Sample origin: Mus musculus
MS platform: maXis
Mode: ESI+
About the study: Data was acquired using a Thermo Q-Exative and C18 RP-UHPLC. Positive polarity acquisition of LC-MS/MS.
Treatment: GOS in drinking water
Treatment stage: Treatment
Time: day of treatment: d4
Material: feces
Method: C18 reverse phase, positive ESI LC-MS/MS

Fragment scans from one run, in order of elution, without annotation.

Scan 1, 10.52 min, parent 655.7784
447.285 999
433.270 984
431.270 853
489.314 832
409.261 819
460.290 699
438.782 660
197.116 656
491.307 647
438.284 630
460.794 621
373.236 610
467.301 597
402.251 561
563.369 528
375.229 522
273.178 493
373.734 482
518.338 474
505.328 463
233.174 460
409.763 460

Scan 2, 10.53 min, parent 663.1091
663.110 999
433.273 14
402.251 13
621.412 13
491.309 13
447.285 12
389.248 12
409.258 12
563.372 12
375.229 11
467.306 11
505.327 10
438.286 10
489.308 10
431.273 10
460.291 10
496.324 9
409.763 9
117.090 8
313.196 8
373.236 8
438.778 8

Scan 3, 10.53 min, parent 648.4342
648.434 999
505.328 25
467.302 24
447.287 23
389.245 23
380.241 23
438.280 22
496.325 19
645.915 18
563.370 18
621.408 15
525.342 15
409.260 15
409.765 14
645.660 14
496.822 14
351.217 14
564.367 10
646.423 10
331.203 9
429.280 8
380.742 8

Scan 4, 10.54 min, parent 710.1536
662.772 999
447.286 782
663.108 706
446.277 666
707.133 646
417.258 605
663.441 581
313.192 560
117.089 510
533.343 494
505.332 482
663.778 442
475.300 433
351.221 424
621.408 423
679.450 407
706.801 395
695.452 390
475.800 381
380.240 365
504.827 365
563.370 359

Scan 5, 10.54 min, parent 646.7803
409.261 999
447.288 981
389.245 949
438.281 849
563.368 813
467.300 791
621.413 789
175.131 720
380.241 694
505.328 681
496.324 600
331.204 552
117.089 537
525.839 479
371.234 478
622.408 436
409.766 364
438.783 363
448.290 346
603.404 341
467.806 340
313.194 333

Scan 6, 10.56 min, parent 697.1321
697.133 999
648.432 42
648.766 35
438.281 26
380.240 22
424.268 19
649.105 19
419.255 18
648.092 17
563.368 15
447.284 14
453.294 14
482.815 14
679.456 13
108.083 13
389.247 13
361.212 12
511.330 11
157.121 11
477.302 11
487.317 11
505.321 11

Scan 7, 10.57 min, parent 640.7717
409.265 999
447.289 913
467.304 808
389.245 773
438.283 748
496.327 662
380.242 610
117.090 559
496.826 520
505.330 510
438.786 497
313.195 484
409.767 446
351.219 445
371.237 431
525.345 431
525.848 378
175.130 365
563.370 351
621.409 343
487.319 338
215.143 308

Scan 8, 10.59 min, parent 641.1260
447.302 999
409.276 988
438.298 843
389.260 752
467.320 581
351.232 577
505.346 460
380.254 457
496.339 438
563.385 420
117.094 409
351.739 401
175.135 399
554.377 394
438.800 370
313.205 361
496.838 342
525.359 342
467.819 339
445.283 306
429.293 303
371.249 301

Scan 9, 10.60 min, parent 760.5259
760.529 999
711.832 143
711.498 96
712.160 86
712.503 38
697.485 31
648.448 30
712.830 29
740.842 29
696.813 28
424.277 27
482.318 24
133.090 23
757.147 21
665.467 20
319.176 20
475.822 19
490.317 19
463.305 19
637.420 19
179.122 18
757.542 18

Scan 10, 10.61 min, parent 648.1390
648.139 999
645.708 23
447.316 22
409.285 21
505.358 20
645.955 19
389.272 17
621.451 16
645.455 16
646.210 15
563.403 14
496.350 14
467.832 13
438.308 12
313.214 11
467.333 11
409.786 10
525.378 8
186.133 8
117.095 8
351.241 7
506.364 7

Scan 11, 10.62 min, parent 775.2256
775.227 999
697.170 28
726.862 25
563.406 23
454.306 22
769.537 20
505.362 20
726.528 20
696.841 18
433.300 18
679.498 17
151.092 17
380.258 17
321.217 17
711.511 17
711.834 16
447.316 16
628.946 16
438.307 15
726.193 15
425.281 15
648.136 14

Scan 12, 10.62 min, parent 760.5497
760.550 999
711.846 70
712.183 54
712.517 39
711.514 38
438.302 34
648.472 31
431.296 25
737.536 20
505.360 19
607.425 18
577.406 17
461.317 17
344.232 17
524.359 17
696.839 17
525.375 16
496.349 16
679.499 16
519.354 16
477.317 16
432.294 15

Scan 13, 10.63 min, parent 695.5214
648.136 999
648.473 916
453.312 562
648.809 550
424.291 414
447.314 373
453.817 370
505.361 367
467.331 340
361.238 314
482.338 312
395.268 311
679.493 302
419.283 294
563.404 293
438.308 291
389.269 291
651.465 285
593.416 269
649.139 261
117.096 260
693.489 245

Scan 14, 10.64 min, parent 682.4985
682.498 999
431.302 28
621.451 25
438.304 24
447.317 23
117.095 17
467.332 14
679.492 14
563.407 14
496.354 13
505.357 13
433.298 13
331.224 13
607.433 13
409.285 12
491.342 12
179.127 12
344.232 11
375.258 11
389.273 11
460.822 11
434.300 10

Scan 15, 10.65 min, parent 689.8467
648.135 999
482.340 960
648.807 811
157.130 786
389.268 736
424.292 713
453.316 700
409.285 671
511.872 661
447.313 629
535.372 629
540.383 614
175.143 593
395.273 581
361.236 562
419.286 550
511.364 478
505.358 476
467.330 474
667.486 466
117.096 449
215.159 439

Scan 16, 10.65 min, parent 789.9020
789.900 999
745.539 211
745.873 175
746.213 139
697.507 107
679.486 79
409.290 77
747.208 73
447.316 71
745.193 68
438.801 67
731.210 66
115.081 65
371.261 63
467.324 60
621.442 55
696.845 54
447.288 54
697.172 52
418.269 50
760.213 47
786.085 46

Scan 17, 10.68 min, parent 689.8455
648.471 999
667.823 989
453.316 930
424.292 899
361.238 870
482.334 808
648.136 739
419.282 658
648.810 648
380.260 639
668.157 629
447.313 622
686.822 608
366.250 577
511.360 515
424.800 489
375.253 477
667.483 474
518.366 455
395.271 451
687.990 448
303.194 439

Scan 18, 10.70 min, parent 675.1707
489.347 999
375.253 982
438.308 908
380.265 811
409.285 759
433.298 713
117.096 711
496.355 672
344.236 659
467.335 655
505.363 627
576.402 618
389.271 594
460.325 573
431.304 567
447.315 541
438.813 510
373.256 469
175.142 460
402.283 460
547.892 456
518.876 426

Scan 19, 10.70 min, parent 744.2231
696.840 999
697.176 505
447.315 501
740.865 494
739.518 474
741.529 461
740.535 437
409.285 413
697.500 357
233.188 354
741.197 352
621.451 343
697.846 343
439.308 337
681.473 330
186.135 328
505.359 309
197.123 300
563.401 297
438.309 288
497.849 286
117.095 279

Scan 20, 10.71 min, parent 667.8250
667.825 999
447.318 32
380.267 26
467.330 25
438.311 24
389.274 20
175.142 19
117.097 18
505.360 18
496.356 17
409.290 16
438.810 15
563.408 15
621.454 15
496.862 15
186.135 14
409.786 13
648.481 13
648.138 13
466.319 11
371.259 10
99.083 10

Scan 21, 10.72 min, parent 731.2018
731.203 999
682.835 50
682.501 49
682.163 33
683.169 28
591.424 18
683.502 17
447.318 16
405.262 16
359.239 15
475.822 15
504.353 14
667.484 13
175.143 13
409.289 12
417.283 12
460.828 12
186.132 12
475.332 12
620.442 12
117.095 11
313.217 11

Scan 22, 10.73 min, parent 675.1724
409.287 999
467.332 816
175.142 762
402.279 753
117.097 749
518.371 738
438.309 711
447.318 688
351.244 653
431.304 634
489.345 623
373.258 615
389.271 605
525.375 554
460.326 548
433.299 539
496.355 539
563.405 502
157.130 478
402.789 478
186.134 462
460.828 436

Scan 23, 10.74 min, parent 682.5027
682.503 999
447.317 19
460.325 15
373.259 14
505.362 13
431.302 13
679.496 12
438.314 11
489.344 11
549.387 10
665.481 10
389.272 9
496.354 9
409.289 9
313.216 9
433.303 9
402.281 8
375.257 8
380.265 8
518.373 8
518.867 7
607.440 7

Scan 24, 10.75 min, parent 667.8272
667.827 999
505.363 23
621.454 20
467.335 20
389.272 20
409.290 19
438.311 19
563.408 16
447.319 13
380.269 13
409.790 11
371.260 9
313.217 9
117.098 8
438.811 8
496.859 8
525.381 8
496.356 7
175.143 7
554.406 6
186.134 6
429.307 6

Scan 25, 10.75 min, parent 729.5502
682.168 999
682.504 996
682.834 762
683.171 678
726.532 466
562.903 422
504.360 415
447.318 359
496.361 347
438.312 311
725.864 287
563.408 271
695.493 267
233.189 255
620.444 254
417.286 241
361.243 238
409.291 237
117.096 235
313.217 233
446.313 233
175.145 225

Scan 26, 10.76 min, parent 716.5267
716.527 999
668.159 66
667.829 63
668.494 36
667.491 36
453.318 25
467.337 22
117.098 22
482.847 21
447.324 20
679.495 17
424.802 16
680.498 16
467.834 16
496.365 16
424.305 16
505.361 15
511.361 15
506.364 15
482.338 15
713.528 14
409.284 14

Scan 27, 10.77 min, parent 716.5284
716.529 999
668.161 90
667.828 65
667.492 34
668.497 29
569.400 21
668.826 21
482.346 19
419.283 18
511.369 18
117.098 17
429.310 17
424.296 16
477.330 15
453.319 14
621.456 14
389.277 14
395.272 14
482.846 14
496.361 14
438.812 14
409.290 14

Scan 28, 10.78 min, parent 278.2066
191.097 999
218.122 741
233.146 619
205.115 613
117.077 577
105.076 508
203.099 494
155.095 451
278.205 426
204.104 423
178.088 383
179.093 377
129.079 314
91.059 303
192.104 217
193.113 208
206.115 207
217.116 175
128.069 170
115.060 137
154.084 137
218.159 127

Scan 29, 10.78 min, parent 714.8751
667.825 999
667.493 975
668.164 603
668.492 261
453.316 220
668.831 192
482.342 188
361.244 174
505.364 169
447.321 165
482.843 165
389.270 156
395.273 153
563.407 140
409.293 136
419.286 130
711.511 123
438.316 118
621.455 114
424.301 112
117.098 102
518.884 96

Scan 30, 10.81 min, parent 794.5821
794.583 999
745.881 93
746.213 76
668.496 61
746.882 47
716.526 40
716.200 39
716.860 37
745.539 35
540.392 35
746.559 34
701.536 33
731.202 32
667.831 30
447.321 30
175.144 28
792.586 28
731.540 27
541.398 27
133.093 26
425.282 24
628.957 24
